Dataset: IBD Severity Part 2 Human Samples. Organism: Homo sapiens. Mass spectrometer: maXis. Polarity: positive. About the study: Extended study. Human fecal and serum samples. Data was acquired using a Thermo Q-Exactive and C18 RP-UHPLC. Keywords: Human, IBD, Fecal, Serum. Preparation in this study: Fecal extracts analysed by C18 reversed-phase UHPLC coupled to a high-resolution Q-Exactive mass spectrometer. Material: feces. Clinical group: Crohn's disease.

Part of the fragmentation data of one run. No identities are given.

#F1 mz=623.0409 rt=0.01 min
623.0319/100
540.0048/78
477.9880/28
558.0155/26
475.9945/16
393.9720/14
455.9881/12
413.9762/12
541.0104/12
415.9753/12
331.9539/8
457.9837/6
478.9892/4
351.9574/4
329.9598/4
333.9512/4

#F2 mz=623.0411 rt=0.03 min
540.0056/100
477.9905/37
558.0156/35
393.9695/21
455.9880/20
475.9938/19
415.9725/12
413.9783/11
541.0094/11
331.9530/9
351.9611/7
289.9416/6
457.9832/6
353.9590/6
478.9915/5
373.9679/5
269.9367/5

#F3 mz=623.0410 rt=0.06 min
623.0321/100
540.0062/92
477.9910/33
558.0176/33
393.9704/19
475.9936/17
415.9738/14
455.9874/13
413.9762/12
541.0081/11
331.9536/10
351.9608/8
457.9814/7
291.9400/6
478.9839/5
289.9428/4

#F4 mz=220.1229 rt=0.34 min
148.0622/100
119.0356/36
136.0616/11
220.1192/8
121.0506/7
149.0642/5
162.0783/5
137.0468/4
94.0404/3
120.0392/2
202.1057/2
160.0657/2
185.0814/2
92.0240/1

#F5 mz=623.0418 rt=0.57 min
540.0056/100
477.9888/39
558.0162/34
393.9714/17
475.9930/17
455.9874/17
541.0058/12
413.9792/10
415.9719/10
331.9521/6
559.0197/5
351.9579/5
457.9878/4

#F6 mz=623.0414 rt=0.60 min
540.0062/100
477.9885/39
558.0162/34
475.9928/18
413.9781/16
393.9718/15
455.9886/14
415.9747/14
541.0086/11
351.9615/9
331.9536/9
457.9816/9
478.9897/7
559.0213/6
290.9272/5
333.9458/4
289.9431/4

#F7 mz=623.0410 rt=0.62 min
540.0054/100
477.9888/34
558.0166/32
393.9704/19
455.9884/17
475.9926/15
413.9783/14
415.9748/13
541.0071/12
331.9519/9
351.9609/8
353.9585/7
478.9948/5
457.9820/5

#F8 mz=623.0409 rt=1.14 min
623.0322/100
540.0073/93
558.0167/33
477.9892/32
475.9953/18
455.9869/17
393.9709/17
415.9737/13
413.9746/12
541.0128/9
331.9554/8
351.9598/5
478.9879/5
457.9797/5
559.0231/5

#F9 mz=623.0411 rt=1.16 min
623.0333/100
540.0059/84
477.9883/32
558.0154/27
475.9963/15
393.9696/12
455.9872/12
413.9788/11
541.0066/11
415.9741/9
351.9601/5
331.9546/5
311.9491/4

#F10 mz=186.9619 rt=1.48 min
84.9597/100
89.0397/38
116.0492/14
102.9718/14
100.0178/14
174.9824/12
114.9171/11
128.9614/11
144.0446/11
57.9354/9
116.9304/9
176.9801/9
103.9961/7
123.9655/7
134.0612/7
162.0560/7
72.9369/6
116.9702/6
105.9738/6
88.9591/5

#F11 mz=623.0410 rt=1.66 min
623.0319/100
540.0078/83
477.9896/34
558.0174/26
475.9938/18
455.9888/16
393.9705/14
413.9750/12
415.9748/10
541.0068/7
331.9527/7
351.9601/6
457.9871/4
478.9821/4
373.9687/4

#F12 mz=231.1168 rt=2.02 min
143.0734/100
158.0958/55
130.0654/30
168.0807/28
156.0805/20
167.0759/19
154.0656/17
157.0883/17
169.0846/13
84.9598/10
117.0687/9
146.0585/9
144.0832/8
130.9350/8
116.0628/7
129.0652/7
132.0816/6
74.0236/6
118.0653/6
159.1037/5
176.9379/5

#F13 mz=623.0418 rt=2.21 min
540.0062/100
477.9907/38
558.0215/24
393.9715/18
475.9944/15
455.9898/15
415.9697/13
541.0118/10
331.9535/9
351.9640/8
413.9801/7
457.9833/6
478.9795/6
289.9435/5
395.9612/5

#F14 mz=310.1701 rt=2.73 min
251.0915/100
175.0390/63
207.0658/53
147.0450/29
119.0503/22
176.0422/12
252.0941/12
163.0361/9
236.0661/8
91.0550/6
148.0489/6
179.0675/6
92.0555/5
136.0562/5
191.0336/4
181.0881/4
146.0366/4
70.0646/3
173.0193/3
147.0812/3
164.0443/3
177.0200/3

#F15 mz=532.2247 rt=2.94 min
473.1447/100
474.1447/23
275.0929/14
325.1110/12
297.1134/12
293.0815/10
265.0845/9
475.1578/7
356.1620/6
250.0679/6
275.0602/6
215.1384/6
237.0935/5
102.0558/5
231.0651/4
357.1395/4
344.1077/4
281.1663/4
305.2463/4

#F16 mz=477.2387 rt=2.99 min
221.0819/100
280.0979/30
407.7417/28
210.0231/24
279.1377/24

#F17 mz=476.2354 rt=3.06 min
221.0815/100
222.0844/16
177.0541/12
417.1526/4
145.0275/4
206.0567/2
70.0675/1
315.0245/1
91.0553/1
223.0879/1
84.0837/1
473.1988/1

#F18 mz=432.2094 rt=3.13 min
207.0653/100
208.0683/12
163.0406/11
123.0464/7
348.1284/5
373.1390/4
145.0302/4
375.1443/4
169.0609/3
367.1714/3
124.0503/3
173.1277/3
84.0810/3
129.1022/3
146.0338/3
219.0691/2
200.1372/2
157.0780/2
194.9744/2
347.1344/2

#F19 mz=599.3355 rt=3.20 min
180.1047/100
538.2586/89
369.1349/87

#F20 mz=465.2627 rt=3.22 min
260.1395/100
156.0480/62
173.0750/60
215.1187/54
201.0699/47
302.1608/37
257.1407/28
261.1432/19
243.1140/18
413.7492/18
298.1772/16
319.1907/15
70.0654/15
428.2887/15
411.2608/12
414.2557/11
285.1354/11
298.1246/11
280.1675/11
157.0492/9
199.1094/8
381.1541/8

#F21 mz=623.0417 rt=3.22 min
540.0071/100
477.9897/39
558.0187/30
475.9961/19
455.9865/15
413.9773/14
393.9720/12
415.9742/12
541.0035/11
351.9620/7
353.9574/5
559.0167/5
457.9845/5
291.9413/5

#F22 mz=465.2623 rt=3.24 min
156.0484/100
260.1408/57
215.1177/55
302.1629/48
173.0753/45
201.0691/39
70.0666/24
243.1145/22
261.1444/19
428.2892/16
319.1873/16
298.1749/16
257.1389/15
413.7498/12
365.2268/12
280.1670/11
395.2282/11
432.2668/10
157.0506/9
298.1234/9
171.1139/9
285.1368/9

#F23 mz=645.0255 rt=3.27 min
643.3521/100
242.1572/6
168.0968/6

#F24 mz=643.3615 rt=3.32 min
198.0539/100
388.1824/82
557.8127/79
602.0255/79
552.1968/77
229.1547/67
292.9610/67
412.8215/67
383.1591/66

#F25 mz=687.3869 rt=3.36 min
687.3768/100
213.1247/5
329.1147/1
408.1781/1
72.0809/1
229.1592/1
347.1279/1

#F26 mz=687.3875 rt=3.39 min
213.1243/100
347.1307/31
622.0262/29

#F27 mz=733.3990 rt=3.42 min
731.4033/100
733.4025/12
644.0093/3
213.1244/2
426.7562/2
473.1474/2

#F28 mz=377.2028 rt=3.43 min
374.6946/100
292.9124/89
219.1505/74
342.1901/63
126.0436/57
132.0787/57
294.8925/57
186.9665/55
312.2772/54

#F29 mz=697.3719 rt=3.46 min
407.1906/100
661.2259/79
622.0262/77

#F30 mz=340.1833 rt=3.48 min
196.0968/100
204.1321/93
110.0726/84
202.0846/83
262.0987/75
256.9236/72

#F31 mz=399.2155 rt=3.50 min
399.2102/100
396.7006/16
396.2004/11
285.8927/7
297.1923/6
325.1230/6
362.1956/6
273.7379/5
159.1244/5

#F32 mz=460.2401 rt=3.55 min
221.0817/100
137.0615/18
222.0904/10
177.0566/9
210.0873/5
381.1370/5
120.0824/5
172.9385/5
107.0481/4
246.8905/4
370.8885/4
369.1234/4

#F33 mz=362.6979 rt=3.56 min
362.6953/100
263.0799/60
249.1240/49
341.2391/40
361.1037/38
86.0963/37
246.0727/37
187.1458/34
245.0697/32

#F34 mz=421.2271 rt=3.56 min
421.2226/100
419.2200/9
418.2139/8
396.1978/8
418.7189/5
304.9009/4
305.1611/4
284.8691/3

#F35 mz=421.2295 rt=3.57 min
421.2247/100
418.7185/9
418.2173/7
168.1039/5
210.7522/4
302.8884/4
324.1557/4
381.0230/4
300.9174/4
188.9176/3
393.2096/3
393.1574/3
419.2202/3
86.0994/3
358.9805/3

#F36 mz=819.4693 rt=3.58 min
180.1044/100
226.9515/100
64.9802/87
760.2123/81

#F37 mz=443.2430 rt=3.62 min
440.7308/100
440.2294/54
317.1497/22
168.1019/15
389.0853/14
99.9876/13
441.7310/13
288.1229/13
405.2145/13
324.9517/12
301.0670/12
348.8780/12

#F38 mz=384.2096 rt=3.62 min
384.2042/100
353.1504/7
381.6973/7
89.0594/6
86.0970/6
139.0420/5

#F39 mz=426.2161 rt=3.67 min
180.1011/100
426.2129/18
305.1920/12
181.1051/11
250.9366/8
285.1212/7
250.1097/4
390.4823/4
247.1729/4

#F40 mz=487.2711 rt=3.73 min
484.2555/100
484.7518/42
180.1015/23
484.3049/21
424.1679/21
485.2790/21
133.0880/17
369.0319/17
421.2701/16
440.3051/15

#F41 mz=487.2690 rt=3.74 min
251.0917/100
484.2544/57
484.3008/14
324.8939/13
485.3048/13
485.2602/12
445.0905/12
209.1315/11
423.1672/11
180.1037/11
252.0927/10
484.7684/10
293.1880/9
361.1884/9
441.9731/9

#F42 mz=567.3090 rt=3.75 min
565.2963/100
564.7956/76
564.2853/65
529.2907/50
262.0877/49
265.1868/41
305.1870/40
486.3635/40

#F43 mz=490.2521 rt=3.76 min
251.0917/100
252.0934/19
180.1055/11
137.0609/9
207.0673/5
206.9243/5
191.0701/4

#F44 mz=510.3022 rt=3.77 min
126.0922/100
229.1550/98
427.2444/71
443.1505/71
507.2756/69
180.1060/65
427.2866/63

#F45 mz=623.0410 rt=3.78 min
623.0317/100
540.0056/90
477.9901/28
558.0190/24
393.9720/20
455.9869/18
415.9703/13
475.9955/13
541.0067/10
413.9788/6
351.9610/6
478.9895/6
457.9839/5
353.9565/5
290.9267/4
331.9513/4
291.9365/4
289.9437/4

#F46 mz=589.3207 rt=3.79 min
589.3138/100
586.8044/13
587.3061/11
586.3134/10
587.8058/5
133.0900/4
305.1726/4
437.2343/4
89.0596/4
502.2762/4

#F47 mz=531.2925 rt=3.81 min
531.2900/100
528.7822/13
239.1407/9
405.2066/8
529.2928/7
528.2845/7
128.0697/7
240.1435/6
120.0847/6
409.2120/5

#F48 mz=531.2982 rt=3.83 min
126.0917/100
528.2822/82
529.2706/72
183.1211/68
489.0753/68
309.1063/65
450.3730/65
468.8766/62

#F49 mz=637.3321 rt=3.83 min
344.1743/100
637.3229/48
343.1649/36
469.2586/24
512.2383/20
345.1741/16
513.2480/7
470.2597/7
346.1836/6
468.2481/4
471.2635/3
271.1447/2
635.3608/2
634.8387/2
80.9464/2
619.3127/2
469.2036/1
91.0528/1

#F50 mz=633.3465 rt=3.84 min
344.1733/100
469.2571/98
633.3419/48
512.2366/34
470.2645/15
343.1631/15
468.2471/10
630.8264/9
630.3432/8
355.2105/7
133.0871/7
180.0994/7

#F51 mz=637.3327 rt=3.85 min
344.1742/100
343.1661/38
345.1767/23
469.2561/20
512.2394/14
470.2586/7
633.8437/5
513.2411/4
634.3447/4
346.1794/3
468.2484/2
271.1456/2
514.2434/1
471.2688/1
346.1467/1

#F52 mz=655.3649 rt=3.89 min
653.3434/100
652.3415/85
652.8431/42
180.1087/37
311.0807/29
247.1402/28
341.1098/26
133.0835/24
631.8653/23
199.1015/23
502.2402/23

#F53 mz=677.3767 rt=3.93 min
674.3661/100
133.0870/84
675.3607/82
674.8523/68
589.9359/65
675.8682/53
89.0591/48
556.6020/45
555.2415/41

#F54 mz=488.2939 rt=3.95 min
196.1090/100
178.0968/27
197.1126/12
110.0703/12
474.3549/10
168.0997/6
488.2878/6
121.0873/3
485.3056/3
180.1028/3
185.1114/3
86.0965/3
184.1066/3
385.0520/3
120.0818/3
311.0030/3
156.0775/2
157.0793/2
181.1008/2
147.0902/2
446.0695/2
187.1170/2

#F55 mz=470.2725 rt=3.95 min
345.1799/100
470.2667/50
156.0783/30
346.1825/24
83.0866/15
468.3024/15
166.0845/14
180.1022/14
110.0705/12
126.0913/11
347.1879/7
157.0830/5
148.0804/5
285.1611/5
272.1519/5
303.1677/5
344.1721/5
95.0607/5
167.0900/5
225.0422/5
455.2253/4
450.2862/4

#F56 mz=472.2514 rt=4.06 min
180.1024/100
181.1062/17
303.1703/17
347.1600/12
168.0691/7
156.0788/4
124.0760/4
348.1640/4
351.1766/3
469.3169/3
327.2708/3
361.7659/3
168.1016/3
111.0834/3
163.0732/3
254.2056/3

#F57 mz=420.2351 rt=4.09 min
295.1449/100
296.1491/31
235.1242/15
83.0849/6
126.0921/4
223.1204/4
112.9907/4
236.1244/3

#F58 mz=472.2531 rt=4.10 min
180.1032/100
347.1604/15
348.1627/11
181.1046/10
168.0678/9
303.1678/8
124.0756/6
108.0456/6
345.1468/5
138.0899/3
120.0815/3
130.9992/3
411.3653/3
453.3074/3
246.0814/3

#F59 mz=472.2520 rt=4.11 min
180.1025/100
303.1685/12
347.1589/10
168.0673/10
181.1054/9
304.1772/6
124.0743/4
348.1656/3
345.1434/3
168.0995/3
165.0698/3
236.0596/2
121.0873/2
444.1486/2

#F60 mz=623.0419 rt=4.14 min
540.0068/100
468.2495/39
477.9908/32
593.3336/30
558.0163/26
455.9891/22
475.9967/17
393.9725/16
469.2558/14
413.9779/12
344.1717/11
541.0146/9
415.9734/9
331.9589/8
594.3383/6
301.1573/6
290.9285/5
311.9489/4
